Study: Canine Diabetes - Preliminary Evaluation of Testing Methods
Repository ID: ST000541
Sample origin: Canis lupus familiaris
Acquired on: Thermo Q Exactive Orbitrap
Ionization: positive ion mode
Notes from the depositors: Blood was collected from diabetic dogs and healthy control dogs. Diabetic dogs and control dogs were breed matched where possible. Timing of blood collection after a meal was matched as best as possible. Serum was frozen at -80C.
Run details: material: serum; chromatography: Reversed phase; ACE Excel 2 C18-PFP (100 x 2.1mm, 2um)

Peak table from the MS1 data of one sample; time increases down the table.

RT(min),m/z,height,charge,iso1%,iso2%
11.44,70.0124,4.5e5,-,-,-
11.45,163.0519,1.3e6,2,17,-
11.45,130.0648,1.1e6,1,9,-
11.45,231.0758,8.4e5,1,13,-
11.45,171.0380,5.1e5,-,-,-
11.45,328.0594,3.9e5,1,16,-
11.45,146.0597,2.8e5,-,-,-
11.45,132.0804,2.5e5,-,-,-
11.45,350.2063,2.2e5,1,24,-
11.45,142.5387,2.2e5,-,-,-
11.45,187.0862,1.8e5,-,-,-
11.45,151.5440,1.7e5,-,-,-
11.45,246.0648,1.6e5,2,36,-
11.45,172.0383,6.7e5,2,22,-
11.45,268.0595,4.0e5,2,28,-
11.45,183.5653,2.5e5,2,16,-
11.45,173.0361,2.5e5,-,-,-
11.45,89.0081,2.2e5,-,-,-
11.45,151.5251,2.1e5,-,-,-
11.45,147.0677,2.0e5,-,-,-
11.45,384.1219,1.9e5,-,-,-
11.45,402.0944,1.7e5,-,-,-
11.45,304.1408,1.7e5,-,-,-
11.45,192.5514,1.6e5,-,-,-
11.45,369.0863,1.6e5,-,-,-
11.45,173.5388,3.4e5,-,-,-
11.45,336.1908,1.6e5,-,-,-
11.46,83.5168,1.6e5,-,-,-
11.47,74.0601,8.8e5,-,-,-
11.47,424.3259,2.7e5,-,-,-
11.47,82.0221,4.4e5,-,-,-
11.47,172.1692,3.5e5,1,11,-
11.48,91.5044,5.1e5,-,-,-
11.48,92.5223,2.4e5,-,-,-
11.48,89.5066,9.4e5,-,-,-
11.48,70.0125,5.3e5,-,-,-
11.48,89.0081,2.7e5,-,-,-
11.49,319.2258,2.3e5,1,21,-
11.50,83.5168,1.7e5,-,-,-
11.51,449.3264,1.7e5,-,-,-
11.51,343.2949,3.1e5,1,23,-
11.51,89.0081,2.7e5,-,-,-
11.51,558.4211,1.7e5,-,-,-
11.51,89.5066,9.5e5,-,-,-
11.51,83.5168,1.7e5,-,-,-
11.52,102.0066,2.5e5,-,-,-
11.53,82.0221,4.7e5,-,-,-
11.53,151.0751,3.2e5,-,-,-
11.54,102.0608,2.5e5,-,-,-
11.55,89.5066,1.0e6,-,-,-
11.55,169.1583,3.4e5,1,10,-
11.55,427.3131,1.7e5,1,25,-
11.56,83.5168,1.6e5,-,-,-
11.57,82.0221,4.6e5,-,-,-
11.57,405.3002,1.7e5,2,47,-
11.58,514.3942,2.1e5,-,-,-
11.58,83.5168,1.6e5,-,-,-
11.59,311.2184,2.2e5,-,-,-
11.59,73.0646,6.2e5,-,-,-
11.60,289.2365,8.3e5,1,18,-
11.60,184.6085,1.8e5,-,-,-
11.60,145.1220,8.3e5,1,8,-
11.60,73.5316,1.5e5,-,-,-
11.61,89.5066,1.0e6,-,-,-
11.61,70.0124,5.1e5,-,-,-
11.61,84.0637,3.5e5,-,-,-
11.61,89.0081,2.7e5,-,-,-
11.61,83.5168,1.6e5,-,-,-
11.62,102.0063,2.3e5,-,-,-
11.63,348.2734,1.9e5,1,26,-
11.63,169.1219,1.8e5,1,15,-
11.63,99.0138,1.5e5,-,-,-
11.64,295.2259,8.4e5,1,23,-
11.64,206.1156,2.9e5,-,-,-
11.64,89.0080,2.7e5,-,-,-
11.64,373.1271,2.6e5,1,24,-
11.65,316.2473,2.6e5,1,18,-
11.65,395.1091,1.7e5,1,20,-
11.65,89.0081,2.7e5,-,-,-
11.65,353.2289,1.2e6,1,20,-
11.65,205.6138,1.2e6,1,3,-
11.65,313.2363,7.2e5,1,23,-
11.65,470.3676,2.4e5,-,-,-
11.66,140.0679,1.3e6,-,-,-
11.66,226.1269,3.0e5,-,-,-
11.66,522.3741,1.7e5,2,63,-
11.66,225.1479,1.9e5,1,14,-
11.67,348.2008,2.4e5,1,24,-
11.67,353.1562,1.8e5,-,-,-
11.69,449.3257,1.9e5,1,27,-
11.69,704.5156,1.7e5,1,39,-
11.69,89.0081,2.9e5,-,-,-
11.69,104.1067,1.8e5,-,-,-
11.69,82.0221,4.6e5,-,-,-
11.69,540.3651,2.6e5,1,36,-
11.69,83.5168,1.5e5,-,-,-
11.71,500.3602,2.2e5,2,60,-
11.73,83.5168,1.5e5,-,-,-
11.73,89.5066,1.1e6,-,-,-
11.73,91.5044,6.2e5,-,-,-
11.75,84.0637,3.2e5,-,-,-
11.75,478.3474,3.0e5,2,54,-
11.75,660.4884,2.1e5,1,35,-
11.76,89.5066,1.0e6,-,-,-
11.76,89.0081,2.8e5,-,-,-
11.76,95.0438,2.5e5,-,-,-
11.77,88.0756,2.4e5,-,-,-
11.77,213.1480,1.6e5,1,17,-
11.78,456.8357,1.6e5,-,-,-
11.79,309.1300,5.3e5,1,17,-
11.79,304.1746,2.8e5,1,18,-
11.79,113.0594,2.5e5,-,-,-
11.79,92.5223,2.2e5,-,-,-
11.79,83.5168,1.7e5,-,-,-
11.80,447.8208,1.7e5,-,-,-
11.81,89.5066,1.1e6,-,-,-
11.81,82.0221,4.2e5,-,-,-
11.81,89.0081,3.1e5,-,-,-
11.81,102.0064,2.3e5,-,-,-
11.81,70.0125,4.5e5,-,-,-
11.81,83.5168,1.7e5,-,-,-
11.81,456.3340,3.1e5,-,-,-
11.83,426.3414,1.8e5,1,25,-
11.83,70.0125,4.6e5,-,-,-
11.83,434.8226,1.6e5,2,33,-
11.83,616.4623,2.1e5,-,-,-
11.83,573.4065,1.7e5,1,33,-
11.84,89.0081,3.1e5,-,-,-
11.86,434.3209,3.6e5,-,-,-
11.86,209.1531,1.8e5,1,15,-
11.86,551.3941,2.6e5,2,61,-
11.87,102.0624,2.0e5,-,-,-
11.87,102.0080,1.7e5,-,-,-
11.88,188.0613,2.3e5,2,14,-
11.89,214.0890,3.3e5,-,-,-
11.89,89.0081,3.5e5,-,-,-
11.89,83.5167,1.8e5,-,-,-
11.90,82.0221,4.2e5,-,-,-
11.91,482.3678,3.3e5,1,29,-
11.91,171.1376,1.8e5,-,-,-
11.92,572.4358,2.4e5,-,-,-
11.92,282.2055,2.4e5,1,18,-
11.92,529.3813,3.8e5,2,56,-
11.93,82.0221,3.7e5,-,-,-
11.93,412.3076,2.5e5,2,49,-
11.95,83.5168,1.6e5,-,-,-
11.95,70.0125,4.4e5,-,-,-
11.96,169.1583,2.2e5,1,14,-
11.96,89.0081,3.1e5,-,-,-
11.97,507.3683,3.9e5,2,58,-
11.97,762.5560,1.7e5,-,-,-
11.99,70.0125,4.7e5,-,-,-
12.00,82.0221,4.3e5,-,-,-
12.00,89.5066,1.2e6,-,-,-
12.00,102.0069,2.2e5,-,-,-
12.01,91.5044,7.8e5,-,-,-
12.01,624.4418,1.8e5,-,-,-
12.01,498.8547,1.6e5,-,-,-
12.03,485.3551,4.2e5,2,69,-
12.03,602.4282,2.4e5,-,-,-
12.03,718.5300,2.1e5,-,-,-
12.04,476.8417,1.6e5,2,58,-
12.04,82.0220,3.7e5,-,-,-
12.04,102.0058,2.0e5,-,-,-
12.05,89.0081,3.2e5,-,-,-
12.05,528.4097,2.5e5,-,-,-
12.06,296.2551,1.9e5,1,19,-
12.07,82.0221,3.6e5,-,-,-
12.07,502.2919,2.0e5,1,29,-
12.07,602.9302,1.5e5,2,43,-
12.08,102.0072,2.0e5,-,-,-
12.08,70.0125,3.9e5,-,-,-
12.08,89.0081,3.3e5,-,-,-
12.08,185.1532,2.8e5,1,13,-
12.10,89.5066,1.1e6,-,-,-
12.10,580.4157,2.6e5,1,33,-
12.10,230.2473,6.6e5,1,14,-
12.11,277.1792,9.4e5,1,19,-
12.11,463.3419,4.3e5,2,56,-
12.11,262.1431,4.1e5,1,17,-
12.11,580.9169,1.8e5,2,48,-
12.11,454.8288,1.8e5,2,53,-
12.11,99.0138,1.5e5,-,-,-
12.14,89.5066,1.1e6,-,-,-
12.15,558.4022,3.6e5,2,62,-
12.17,89.5066,1.1e6,-,-,-
12.17,333.1663,1.7e5,-,-,-
12.17,70.0125,4.0e5,-,-,-
12.17,216.0957,2.5e5,2,31,-
12.17,153.1272,1.8e5,-,-,-
12.18,171.1376,6.3e5,1,11,-
12.18,342.2630,3.3e5,1,21,-
12.18,186.2212,2.9e5,1,11,-
12.18,209.1531,2.6e5,1,15,-
12.19,674.5041,2.0e5,-,-,-
12.19,227.1999,1.7e5,-,-,-
12.20,441.3287,4.0e5,2,47,-
12.20,536.3895,3.9e5,2,58,-
12.20,653.4622,2.0e5,2,68,-
12.20,432.8153,1.6e5,-,-,-
12.21,89.5066,1.1e6,-,-,-
12.21,70.0125,3.7e5,-,-,-
12.23,89.0081,3.8e5,-,-,-
12.24,631.4450,1.8e5,2,90,-
12.25,419.3154,2.6e5,-,-,-
12.26,82.0221,4.0e5,-,-,-
12.26,514.3762,3.8e5,2,59,-
12.26,89.0081,3.5e5,-,-,-
12.26,70.0125,3.5e5,-,-,-
12.26,630.4775,2.0e5,-,-,-
12.26,376.2009,1.9e5,1,28,-
12.27,302.2140,2.0e5,1,16,-
12.27,505.8627,1.7e5,2,56,-
12.28,540.4095,2.7e5,-,-,-
12.28,89.5066,1.2e6,-,-,-
12.30,89.5066,1.2e6,-,-,-
12.31,609.4362,2.4e5,2,65,-
12.32,82.0221,3.6e5,-,-,-
12.32,183.1740,1.8e5,-,-,-
12.32,413.2863,1.7e5,1,29,-
12.33,391.3045,1.8e5,1,25,-
12.34,492.8643,2.5e5,2,35,-
12.35,129.1272,6.9e5,1,9,-
12.35,111.1164,1.8e5,-,-,-
12.35,70.0125,3.6e5,-,-,-
12.35,327.0071,2.5e5,-,-,-
12.36,329.0041,2.4e5,-,-,-
12.36,492.3631,3.8e5,-,-,-
12.36,587.4216,2.8e5,1,29,-
12.36,185.1531,1.8e5,-,-,-
12.36,776.5716,1.7e5,-,-,-
12.38,483.8495,1.7e5,-,-,-
12.38,587.9246,1.9e5,-,-,-
12.39,586.4513,1.6e5,-,-,-
12.40,223.0958,6.2e5,1,14,-
12.40,177.0542,6.2e5,1,12,-
12.40,354.2839,1.0e6,1,19,4
12.40,149.0230,1.6e5,-,-,-
12.41,565.9116,2.0e5,2,38,-
12.41,380.2549,3.2e5,1,22,-
12.42,470.3498,3.6e5,-,-,-
12.42,461.8362,1.8e5,-,-,-
12.42,272.2577,1.7e5,1,19,-
12.43,660.4701,1.9e5,2,71,-
12.43,556.8969,1.5e5,2,54,-
12.43,470.8514,2.1e5,-,-,-
12.43,89.0081,3.9e5,-,-,-
12.44,191.1426,7.7e5,1,14,-
12.44,565.4099,3.2e5,-,-,-
12.45,213.1479,1.6e5,-,-,-
12.45,89.5066,1.3e6,-,-,-
12.45,544.3388,3.0e5,1,32,-
12.46,89.0081,4.2e5,-,-,-
12.47,82.0221,3.2e5,-,-,-
12.47,91.5044,1.0e6,-,-,-
12.48,732.5461,1.6e5,-,-,-
12.48,111.0511,1.5e5,-,-,-
12.48,99.0138,1.8e5,-,-,-
12.50,102.0063,1.6e5,-,-,-
12.50,89.0081,4.5e5,-,-,-
12.51,543.3966,2.9e5,-,-,-
12.51,638.4575,1.8e5,2,77,-
12.52,423.2950,1.9e5,-,-,-
12.52,258.6167,1.6e5,2,43,-
12.53,768.5373,5.4e5,1,50,15
12.53,773.4925,4.4e5,1,48,14
12.53,257.6191,4.1e5,2,25,-
12.53,256.2263,3.8e5,-,-,-
12.53,236.1057,2.0e5,2,31,-
12.53,543.8985,1.8e5,2,52,-
12.53,414.2146,1.8e5,1,21,-
12.53,228.1196,1.0e6,2,29,-
12.53,407.3006,1.0e6,1,27,-
12.53,84.0637,4.8e5,-,-,-
12.53,419.3000,1.8e5,1,31,-
12.53,99.0137,1.6e5,-,-,-
12.54,448.3366,2.9e5,1,21,-
12.55,542.3228,1.7e5,1,30,-
12.55,274.1437,1.5e5,2,34,-
12.55,104.1068,2.9e5,-,-,-
12.55,502.2918,1.9e5,1,28,-
12.56,468.3076,1.2e6,1,25,5
12.56,99.0138,1.8e5,-,-,-
12.56,209.1531,7.3e5,1,15,-
12.56,199.1688,7.0e5,1,12,-
12.56,111.1165,4.2e5,1,11,-
12.56,82.0221,2.9e5,-,-,-
12.57,217.1793,2.0e5,-,-,-
12.57,193.1220,1.8e5,-,-,-
12.57,278.2083,3.0e5,-,-,-
12.58,89.0081,4.3e5,-,-,-
12.59,521.3833,3.1e5,-,-,-
12.59,616.4439,2.0e5,2,74,-
12.60,521.8854,1.8e5,2,40,-
12.60,179.1062,1.1e6,1,12,-
12.61,89.0081,4.4e5,-,-,-
12.62,426.3232,1.7e5,-,-,-
12.62,99.0138,2.0e5,-,-,-
12.62,82.0221,3.1e5,-,-,-
12.62,263.1019,1.7e5,-,-,-
12.63,494.3232,5.9e5,1,27,5
12.63,219.1124,2.1e5,-,-,-
12.64,70.0125,3.1e5,-,-,-
12.65,278.6384,2.0e5,2,27,-
12.65,518.3232,8.9e5,1,27,-
12.66,104.1067,2.5e5,-,-,-
12.67,268.2262,2.2e5,1,20,-
12.67,542.3229,7.2e5,1,31,-
12.67,84.0637,3.5e5,-,-,-
12.67,290.2082,3.0e5,1,18,-
12.67,290.6382,1.6e5,2,49,-
12.68,594.4311,2.1e5,-,-,-
12.68,499.3707,2.4e5,2,68,-
12.69,180.1015,2.5e5,1,15,-
12.70,70.0124,2.7e5,-,-,-
12.70,219.1949,1.7e5,-,-,-
12.70,572.4170,2.1e5,1,26,-
12.71,89.0081,4.5e5,-,-,-
12.71,452.2759,2.8e5,1,21,-
12.71,368.2784,1.8e5,1,25,-
12.73,91.0084,2.1e5,-,-,-
12.73,110.9884,1.7e5,-,-,-
12.74,92.5031,1.7e5,-,-,-
12.74,89.0081,4.7e5,-,-,-
12.75,84.0637,4.0e5,-,-,-
12.75,477.3575,2.2e5,-,-,-
12.76,208.0983,9.2e5,2,22,-
12.76,437.1924,3.8e5,1,29,-
12.76,197.1532,1.8e5,-,-,-
12.77,70.0125,2.8e5,-,-,-
12.77,299.2572,2.8e5,1,21,-
12.77,281.2466,2.2e5,1,19,-
12.78,89.0081,3.9e5,-,-,-
12.78,111.0512,1.8e5,-,-,-
12.78,70.0124,2.7e5,-,-,-
12.79,197.5363,1.6e5,2,33,-
12.79,275.6247,3.8e5,2,34,-
12.80,266.6383,7.2e5,2,28,-
12.80,104.1068,4.5e5,1,7,-
12.80,516.3051,3.0e5,-,-,-
12.80,274.6246,2.6e5,2,33,-
12.80,92.5031,1.9e5,-,-,-
12.81,84.0637,4.3e5,-,-,-
12.82,192.1034,5.0e5,2,26,-
12.84,110.9894,1.8e5,-,-,-
12.84,89.0081,5.1e5,-,-,-
12.84,92.5031,1.8e5,-,-,-
12.85,227.2000,2.1e5,-,-,-
12.85,550.4054,1.8e5,-,-,-
12.86,70.0124,2.8e5,-,-,-
12.86,91.0084,2.1e5,-,-,-
12.87,478.2919,4.6e5,1,25,6
12.89,70.0125,2.4e5,-,-,-
12.89,251.1634,2.1e5,1,22,-
12.89,294.2630,2.1e5,-,-,-
12.90,299.2185,2.2e5,1,19,-
12.90,277.2365,1.7e5,-,-,-
12.90,92.5031,1.9e5,-,-,-
12.91,502.2918,8.1e5,1,27,5
12.91,263.1998,2.3e5,1,22,-
12.91,110.9896,2.0e5,-,-,-
12.91,89.0081,5.0e5,-,-,-
12.91,193.5035,1.8e5,-,-,-
12.92,111.0498,1.7e5,-,-,-
12.94,91.0083,2.2e5,-,-,-
12.94,89.0081,4.7e5,-,-,-
12.95,281.2466,6.7e5,1,20,-
12.95,219.1374,6.3e5,2,23,-
12.95,228.1237,5.5e5,2,33,-
12.95,229.1211,1.9e5,2,29,-
12.95,227.1235,1.5e5,2,26,-
12.95,317.2676,5.0e5,1,23,-
12.95,255.1923,3.4e5,1,16,-
12.95,185.1531,2.9e5,-,-,-
12.95,339.2497,2.7e5,1,21,-
12.95,484.3835,2.1e5,1,30,-
12.96,233.2104,2.6e5,1,16,-
12.96,289.6300,2.7e5,-,-,-
12.96,352.3068,1.9e5,-,-,-
12.97,279.6462,8.8e5,2,30,-
12.97,288.6325,7.4e5,2,27,-
12.97,287.6325,2.9e5,2,34,-
12.97,84.0637,4.4e5,-,-,-
12.97,542.3205,5.6e5,1,32,-
12.98,566.3204,4.1e5,1,36,-
12.98,301.6301,2.4e5,2,41,-
12.99,291.6461,7.2e5,2,33,-
12.99,300.6325,6.1e5,2,38,-
12.99,233.1893,3.7e5,1,19,-
12.99,299.6325,2.8e5,2,33,-
12.99,91.0084,2.1e5,-,-,-
12.99,89.0081,5.1e5,-,-,-
12.99,568.3378,1.6e5,1,40,-
13.00,440.3572,3.2e5,1,27,-
13.00,308.2785,1.8e5,1,22,-
13.01,250.1178,4.7e5,-,-,-
13.02,91.0083,2.1e5,-,-,-
13.02,92.5031,2.0e5,-,-,-
13.02,70.0125,2.1e5,-,-,-
13.03,82.0221,2.1e5,-,-,-
